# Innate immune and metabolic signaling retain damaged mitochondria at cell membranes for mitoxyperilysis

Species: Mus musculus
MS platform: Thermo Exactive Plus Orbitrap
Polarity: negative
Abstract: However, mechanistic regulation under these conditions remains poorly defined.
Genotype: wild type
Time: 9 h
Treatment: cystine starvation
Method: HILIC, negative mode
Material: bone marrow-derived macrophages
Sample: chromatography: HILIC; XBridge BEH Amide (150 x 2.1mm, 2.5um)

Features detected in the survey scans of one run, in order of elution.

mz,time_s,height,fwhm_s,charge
214.033,466,6.5e4,15,-
179.071,466,6.1e4,35,-
211.059,466,4.6e4,20,-
163.040,466,4.1e4,20,-
178.018,466,3.9e4,32,-
87.009,468,2.8e5,42,1
265.075,468,4.5e4,37,-
96.960,468,3.9e4,35,-
118.990,471,1.0e5,12,-
157.087,471,5.3e4,20,-
98.025,473,6.6e4,35,-
183.033,473,5.3e4,72,-
60.017,473,4.3e4,30,-
72.993,473,4.1e4,37,-
101.024,473,3.6e4,40,-
125.899,476,2.1e5,37,1
187.014,476,1.3e5,20,-
116.972,476,6.7e4,25,-
307.097,476,6.7e4,10,-
189.011,476,3.7e4,20,-
183.103,478,4.5e4,20,-
145.051,481,1.1e5,27,-
353.049,481,6.3e4,15,1
127.040,481,4.9e4,27,-
172.999,481,3.6e4,32,-
151.017,483,2.3e5,27,-
94.995,483,7.0e4,25,-
153.014,483,6.3e4,30,-
146.966,486,4.7e5,50,-
158.871,488,9.8e4,50,-
160.868,488,4.3e4,50,-
137.028,491,1.1e5,20,-
213.056,491,1.0e5,37,1
138.020,491,6.7e4,80,-
125.900,493,6.4e5,45,1
215.051,493,5.1e5,55,1
78.919,493,4.0e5,30,-
184.000,493,1.9e5,18,1
233.028,493,1.8e5,67,-
71.013,493,1.3e5,40,-
329.152,493,5.7e4,50,-
197.061,493,3.7e4,55,-
177.032,496,6.6e5,13,1
773.538,496,1.0e5,37,-
99.009,496,9.6e4,30,-
482.294,496,7.5e4,10,-
140.010,496,7.3e4,18,-
147.012,496,3.7e4,30,-
747.520,498,4.9e5,13,1
775.554,498,5.3e4,20,1
745.505,498,3.9e4,15,1
121.030,501,4.5e5,70,1
293.176,501,2.2e5,60,1
87.045,501,1.2e5,10,-
71.050,501,1.1e5,45,-
173.045,501,8.6e4,18,-
113.024,501,6.4e4,25,-
501.216,501,4.4e4,10,-
159.030,503,4.8e5,13,-
123.012,503,1.0e5,25,-
172.991,506,4.8e5,12,-
261.022,506,2.2e5,10,-
151.076,506,9.7e4,8,-
195.066,506,8.1e4,12,-
278.116,506,5.3e4,22,-
141.056,506,3.6e4,25,-
426.341,508,1.3e5,20,1
231.124,508,1.2e5,15,-
211.097,508,6.4e4,12,-
398.310,508,4.6e4,15,-
200.093,508,4.4e4,12,-
234.077,508,4.3e4,12,-
112.999,508,4.1e4,15,-
434.286,508,3.6e4,15,-
217.108,511,3.3e5,10,-
370.279,511,3.1e5,15,1
127.040,511,3.1e5,7,-
391.206,511,2.2e5,10,-
406.255,511,1.9e5,15,1
405.222,511,1.8e5,10,-
462.318,511,1.0e5,20,1
328.232,511,9.5e4,10,-
149.061,511,8.3e4,20,-
342.247,511,8.0e4,15,-
356.263,511,8.0e4,15,-
314.216,511,7.9e4,12,-
243.046,511,7.2e4,15,-
182.046,511,5.5e4,30,-
364.208,511,4.9e4,7,-
392.240,511,4.1e4,12,-
378.224,511,4.0e4,10,-
317.060,513,4.3e5,10,-
272.169,513,1.9e5,12,-
286.184,513,1.7e5,12,-
300.200,513,1.1e5,12,-
315.181,513,7.0e4,10,-
159.103,513,6.6e4,22,-
153.032,513,6.6e4,20,-
696.465,513,5.7e4,7,-
308.146,513,5.2e4,12,-
322.161,513,4.9e4,10,-
125.025,516,9.5e5,7,-
258.153,516,5.9e5,12,-
173.118,516,1.8e5,10,-
277.007,516,1.0e5,20,-
294.130,516,1.0e5,15,-
180.034,516,8.6e4,12,-
279.004,516,7.2e4,22,-
185.045,516,5.9e4,12,-
417.186,516,5.2e4,10,-
301.166,518,6.3e5,10,1
145.087,518,3.5e5,12,-
244.137,518,2.9e5,35,1
242.176,518,2.0e5,10,-
241.030,518,1.6e5,32,-
288.072,518,6.5e4,74,-
215.033,518,6.4e4,49,-
261.007,518,5.9e4,20,-
280.114,518,4.6e4,39,-
248.034,518,4.3e4,27,-
229.108,518,3.6e4,17,-
176.039,521,1.0e5,27,-
237.091,521,8.3e4,52,-
152.939,521,7.2e4,15,-
243.027,521,6.7e4,30,-
251.092,521,5.8e4,20,-
96.977,521,5.3e4,12,-
197.808,523,5.2e5,86,-
199.805,523,2.2e5,86,-
229.029,523,9.7e4,12,-
740.503,523,9.1e4,20,1
202.109,523,7.3e4,10,-
327.067,523,6.6e4,27,-
137.987,523,4.5e4,30,-
152.002,523,4.4e4,50,-
738.487,523,3.8e4,22,-
231.081,525,6.0e5,12,1
449.174,525,3.9e5,10,1
227.013,525,1.3e5,12,-
206.082,525,1.0e5,12,-
333.057,525,8.0e4,15,-
325.129,525,6.4e4,22,-
766.520,525,6.1e4,30,1
150.042,525,5.5e4,54,-
716.526,525,3.8e4,42,1
218.082,525,3.7e4,10,-
844.649,528,7.6e4,10,1
336.052,528,6.3e4,20,-
153.092,528,4.3e4,17,-
195.811,530,3.6e5,86,-
70.946,530,2.0e5,20,-
300.039,530,1.9e5,35,-
479.148,530,1.5e5,17,1
72.943,530,1.5e5,20,-
818.631,530,8.7e4,10,1
197.082,530,6.3e4,15,-
142.973,530,5.7e4,15,-
140.976,530,5.6e4,15,-
87.972,530,4.6e4,12,-
374.176,533,5.6e5,7,-
410.152,533,5.6e5,10,-
406.199,533,4.5e5,7,1
442.175,533,3.3e5,10,-
412.149,533,1.9e5,10,-
307.098,533,1.3e5,10,-
444.172,533,1.0e5,7,-
245.103,533,9.5e4,10,-
289.123,533,8.7e4,15,-
220.065,533,8.5e4,12,-
465.168,533,8.1e4,12,-
323.107,533,6.8e4,10,-
372.214,533,5.1e4,17,-
712.472,533,4.4e4,27,-
274.007,533,4.1e4,12,-
257.024,533,3.9e4,22,-
337.123,533,3.9e4,25,-
171.832,533,3.8e4,42,-
165.056,535,7.1e5,20,1
309.091,535,4.1e5,10,-
228.043,535,1.9e5,10,-
137.941,535,5.5e4,143,-
762.570,535,4.7e4,12,1
117.929,538,7.3e5,17,-
734.537,538,5.8e5,15,1
158.082,538,3.3e5,15,-
73.029,538,2.6e5,12,-
114.934,538,1.7e5,17,-
135.945,538,1.7e5,124,-
118.927,538,1.6e5,17,-
88.004,538,7.7e4,12,-
128.035,538,6.4e4,39,-
147.045,538,6.1e4,20,-
161.914,538,5.2e4,20,-
215.092,538,5.2e4,108,-
339.200,538,4.8e4,148,-
230.122,538,3.8e4,34,-
131.071,540,7.6e5,15,1
103.040,540,2.6e5,15,-
164.035,540,4.0e4,47,-
287.994,540,3.8e4,112,-
